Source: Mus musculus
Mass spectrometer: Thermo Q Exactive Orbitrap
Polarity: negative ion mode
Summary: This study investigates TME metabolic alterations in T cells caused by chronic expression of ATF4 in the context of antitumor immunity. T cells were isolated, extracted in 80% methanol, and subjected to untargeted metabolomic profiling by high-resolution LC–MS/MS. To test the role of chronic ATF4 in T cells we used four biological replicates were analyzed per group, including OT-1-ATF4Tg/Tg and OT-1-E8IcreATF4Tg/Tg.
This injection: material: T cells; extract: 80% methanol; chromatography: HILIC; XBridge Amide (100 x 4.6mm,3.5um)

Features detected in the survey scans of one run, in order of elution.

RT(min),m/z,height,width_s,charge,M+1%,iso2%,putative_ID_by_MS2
13.55,482.9612,1.5e6,27,1,12,4,
13.58,191.0198,7.3e5,29,1,8,-,Citric acid; C6H8O7 [M-H]-
13.58,402.9952,5.2e5,27,1,13,-,
13.61,133.0142,5.1e5,84,1,5,-,C4H5O5-
13.63,611.1477,8.5e5,15,1,25,11,
13.63,305.0687,7.9e5,15,2,20,-,
13.69,89.0247,3.9e7,15,-,-,-,
13.69,61.0180,9.4e5,26,-,-,-,
13.72,116.0717,1.3e7,62,-,-,-,C5H10NO2-
13.72,75.0089,7.9e5,32,-,-,-,
13.89,156.9908,3.5e6,712,1,4,-,
13.89,96.9696,1.5e6,29,-,-,-,
13.89,75.0089,8.3e5,10,1,2,4,
13.95,60.0171,1.9e6,10,-,-,-,
14.03,90.0279,1.5e6,12,-,-,-,
14.06,61.0180,8.8e5,9,-,-,-,
14.12,116.0355,6.3e5,10,-,-,-,
14.15,481.9772,5.5e5,15,1,10,-,
14.23,92.0346,4.6e5,9,-,-,-,
14.26,89.0247,4.0e7,10,-,-,-,
14.32,141.0169,1.4e7,81,-,-,-,
14.35,96.9696,1.4e6,27,-,-,-,
14.38,60.0170,1.9e6,41,-,-,-,
14.38,61.0179,9.5e5,34,-,-,-,
14.43,89.0246,4.3e7,14,-,-,-,
14.43,87.0090,6.8e5,22,-,-,-,
14.46,116.0354,6.7e5,168,-,-,-,
14.46,521.9829,4.8e5,29,1,11,4,
14.49,116.0717,1.2e7,24,-,-,-,C5H10NO2-
14.49,121.0295,2.2e6,213,-,-,-,
14.49,75.0089,8.9e5,41,-,-,-,
14.49,92.0346,5.4e5,27,-,-,-,
14.52,90.0280,1.4e6,7,-,-,-,
14.61,74.0248,6.5e5,48,1,3,-,
14.64,61.0180,8.5e5,10,-,-,-,
14.69,119.0349,6.9e6,108,-,-,-,
14.69,88.0407,9.9e5,10,-,-,-,C3H6NO2-
14.69,75.0089,8.8e5,21,-,-,-,
14.69,148.0438,7.9e5,144,-,-,-,
14.86,89.0246,4.5e7,12,-,-,-,
14.86,92.0345,4.6e5,12,-,-,-,
14.92,60.0170,1.9e6,12,-,-,-,
14.95,89.0247,4.6e7,9,-,-,-,
14.95,61.0180,8.6e5,12,-,-,-,
15.01,96.9696,1.1e6,10,-,-,-,
15.07,60.0171,1.7e6,7,-,-,-,
15.09,90.0280,1.4e6,10,-,-,-,
15.24,89.0246,4.8e7,22,1,4,-,
15.24,75.0089,8.9e5,10,-,-,-,
15.24,87.0090,7.2e5,38,-,-,-,
15.27,116.0717,1.3e7,149,-,-,-,C5H10NO2-
15.27,131.0906,2.6e6,439,-,-,-,
15.27,88.0407,9.3e5,33,-,-,-,
15.27,92.0346,5.5e5,29,-,-,-,
15.32,60.0170,1.7e6,5,-,-,-,
15.35,75.0089,8.6e5,5,-,-,-,
15.38,60.0170,1.8e6,14,-,-,-,
15.55,75.0089,8.7e5,15,-,-,-,
15.58,89.0246,4.6e7,15,1,0,-,
15.58,60.0170,2.0e6,27,-,-,-,
15.70,122.0247,1.4e6,45,-,-,-,C6H4NO2-
15.72,75.0089,8.7e5,14,-,-,-,
15.75,89.0246,4.7e7,10,1,0,-,
15.75,87.0090,7.4e5,39,-,-,-,
15.81,96.9696,1.2e6,19,-,-,-,
15.81,102.0196,5.8e5,299,-,-,-,C3H4NO3-
15.87,88.0407,8.9e5,43,-,-,-,
15.87,92.0346,5.6e5,38,-,-,-,
15.90,61.0180,8.3e5,10,-,-,-,
15.98,60.0171,1.8e6,15,-,-,-,
16.07,60.0170,1.8e6,7,-,-,-,
16.10,89.0247,4.5e7,12,1,0,-,
16.10,92.0345,5.5e5,7,-,-,-,
16.18,74.0248,6.3e5,17,1,3,-,
16.24,60.0170,1.9e6,9,-,-,-,
16.32,61.0180,8.4e5,12,-,-,-,
16.32,117.0193,6.5e5,21,-,-,-,C4H5O4-
16.35,60.0171,1.8e6,17,1,1,-,
16.35,92.0346,5.8e5,21,-,-,-,
16.47,75.0089,9.2e5,15,-,-,-,
16.49,89.0246,4.9e7,27,-,-,-,
16.67,74.0248,6.3e5,51,-,-,-,
16.69,88.0407,8.2e5,9,-,-,-,
16.72,96.9696,1.2e6,34,-,-,-,
16.72,75.0089,9.2e5,10,-,-,-,
16.78,90.0279,1.5e6,14,-,-,-,
16.81,75.0089,9.1e5,21,-,-,-,
16.84,87.0090,8.0e5,21,-,-,-,
16.84,117.0193,6.8e5,149,-,-,-,C4H5O4-
16.89,173.1043,1.0e6,33,-,-,-,C6H14N4O2 [M-H]-
16.92,88.0407,8.3e5,17,-,-,-,
16.95,89.0246,4.8e7,12,1,3,-,
16.98,60.0170,1.9e6,39,1,1,-,
17.01,74.0248,6.4e5,26,-,-,-,
17.04,122.0247,1.6e6,82,-,-,-,C6H4NO2-
17.04,87.0090,7.6e5,9,-,-,-,
17.04,116.0353,6.7e5,175,-,-,-,
17.07,148.0438,8.1e5,225,-,-,-,
17.09,130.0873,4.0e7,382,-,-,-,C6H12NO2-
17.15,60.0171,1.7e6,7,-,-,-,
17.21,116.0716,1.2e7,7,-,-,-,
17.21,141.0169,4.9e6,7,-,-,-,
17.21,88.0407,8.8e5,15,-,-,-,
17.24,145.0982,5.1e5,384,-,-,-,C6H13N2O2-
17.29,122.0247,1.6e6,9,-,-,-,C6H4NO2-
17.41,60.0170,1.8e6,5,1,1,-,
17.49,60.0170,1.9e6,19,-,-,-,
17.55,75.0089,9.9e5,36,-,-,-,
17.55,92.0345,6.1e5,87,-,-,-,
17.55,74.0248,6.0e5,17,-,-,-,
17.58,89.0246,5.1e7,50,-,-,-,
17.64,96.9696,1.1e6,33,-,-,-,
17.75,60.0171,1.6e6,10,-,-,-,
17.78,75.0089,9.0e5,10,-,-,-,
17.78,115.0400,6.0e5,303,-,-,-,C5H7O3-
17.81,116.0717,1.3e7,122,1,5,-,C5H10NO2-
17.81,122.0247,1.7e6,55,-,-,-,C6H4NO2-
17.87,141.0169,4.9e6,93,-,-,-,
17.87,96.9696,1.1e6,19,-,-,-,
17.98,75.0089,8.8e5,24,-,-,-,
18.04,96.9696,1.1e6,15,-,-,-,
18.10,115.0400,6.3e5,26,-,-,-,
18.10,74.0248,5.1e5,14,-,-,-,
18.12,60.0170,1.8e6,28,-,-,-,
18.30,89.0246,5.1e7,14,-,-,-,
18.30,88.0407,7.5e5,129,-,-,-,C3H6NO2-
18.35,96.9696,1.2e6,10,-,-,-,
18.44,89.0246,5.2e7,10,1,0,-,
18.44,75.0089,9.0e5,34,-,-,-,
18.47,122.0247,1.6e6,26,-,-,-,C6H4NO2-
18.47,96.9696,1.3e6,17,-,-,-,
18.50,61.0181,7.6e5,9,-,-,-,
18.53,89.0247,4.8e7,7,1,0,-,
18.67,122.0247,1.6e6,12,-,-,-,C6H4NO2-
18.70,60.0170,1.8e6,28,-,-,-,
18.79,96.9696,1.1e6,7,-,-,-,
18.90,96.9696,1.1e6,9,-,-,-,
18.96,89.0246,5.4e7,24,1,0,-,
18.96,90.0278,1.9e6,136,1,3,-,
18.96,92.0346,6.6e5,81,-,-,-,
19.01,122.0247,1.7e6,48,1,7,-,C6H4NO2-
19.07,117.0193,5.2e5,111,-,-,-,C4H5O4-
19.19,60.0170,1.7e6,26,-,-,-,
19.24,61.0181,7.4e5,7,-,-,-,
19.27,60.0170,1.7e6,9,-,-,-,
19.30,89.0246,5.4e7,17,1,0,-,
19.30,96.9696,1.3e6,12,-,-,-,
19.30,75.0089,8.7e5,26,-,-,-,
19.42,90.0278,2.0e6,73,-,-,-,
19.42,115.0400,8.7e5,81,-,-,-,C5H7O3-
19.42,103.0400,8.7e5,289,-,-,-,C4H7O3-
19.42,92.0346,6.8e5,43,-,-,-,
19.42,130.0592,4.9e5,100,-,-,-,
19.44,89.0246,5.5e7,12,1,0,-,
19.56,60.0171,1.7e6,5,-,-,-,
19.62,75.0089,8.3e5,26,-,-,-,
19.70,89.0246,5.2e7,14,1,0,-,
19.73,122.0247,1.6e6,14,-,-,-,C6H4NO2-
19.82,60.0170,1.7e6,59,-,-,-,
19.90,89.0246,5.1e7,19,-,-,-,
19.90,121.0295,2.5e6,226,-,-,-,
19.90,115.0400,9.2e5,48,-,-,-,C5H7O3-
19.90,87.0090,9.1e5,314,-,-,-,
19.93,75.0089,7.6e5,24,-,-,-,
19.99,89.0247,5.0e7,10,-,-,-,
20.11,96.9696,1.4e6,10,-,-,-,
20.13,61.0180,7.2e5,5,-,-,-,
20.19,191.0197,8.3e6,7,1,6,1,Citric acid; C6H8O7 [M-H]-
20.19,61.0179,7.2e5,9,-,-,-,
20.19,92.0346,6.1e5,73,-,-,-,
20.22,89.0246,4.9e7,14,1,0,-,
20.31,122.0247,1.5e6,9,-,-,-,C6H4NO2-
20.31,117.0557,5.5e5,313,-,-,-,
20.31,130.0592,5.5e5,47,-,-,-,
20.34,96.9695,2.6e6,23,-,-,-,
20.37,201.0254,7.3e5,36,1,12,13,
20.57,89.0246,4.5e7,17,1,0,-,
20.57,122.0247,1.4e6,7,-,-,-,C6H4NO2-
20.60,60.0170,1.4e6,21,1,2,-,
20.71,75.0089,5.7e5,39,-,-,-,
20.80,89.0246,3.7e7,9,1,0,-,
20.98,89.0246,3.6e7,11,-,-,-,
20.98,119.0349,9.4e6,226,-,-,-,
21.01,60.0170,1.3e6,14,-,-,-,
21.01,96.9696,1.1e6,46,-,-,-,
21.01,130.0591,5.1e5,12,-,-,-,
21.03,89.0246,3.7e7,7,-,-,-,
21.03,115.0400,7.4e5,19,-,-,-,C5H7O3-
21.09,60.0171,1.2e6,11,-,-,-,
21.27,89.0246,3.4e7,23,-,-,-,
21.30,60.0170,1.3e6,16,1,1,-,
21.36,122.0247,1.1e6,7,-,-,-,C6H4NO2-
21.48,141.0169,2.5e6,37,-,-,-,
21.51,124.0404,5.2e5,537,-,-,-,
21.51,75.0089,5.1e5,34,-,-,-,
21.57,60.0171,1.2e6,9,-,-,-,
21.65,89.0246,3.0e7,16,-,-,-,
21.80,141.0169,2.4e6,39,-,-,-,
21.80,60.0170,1.3e6,16,-,-,-,
21.80,122.0247,9.8e5,16,-,-,-,
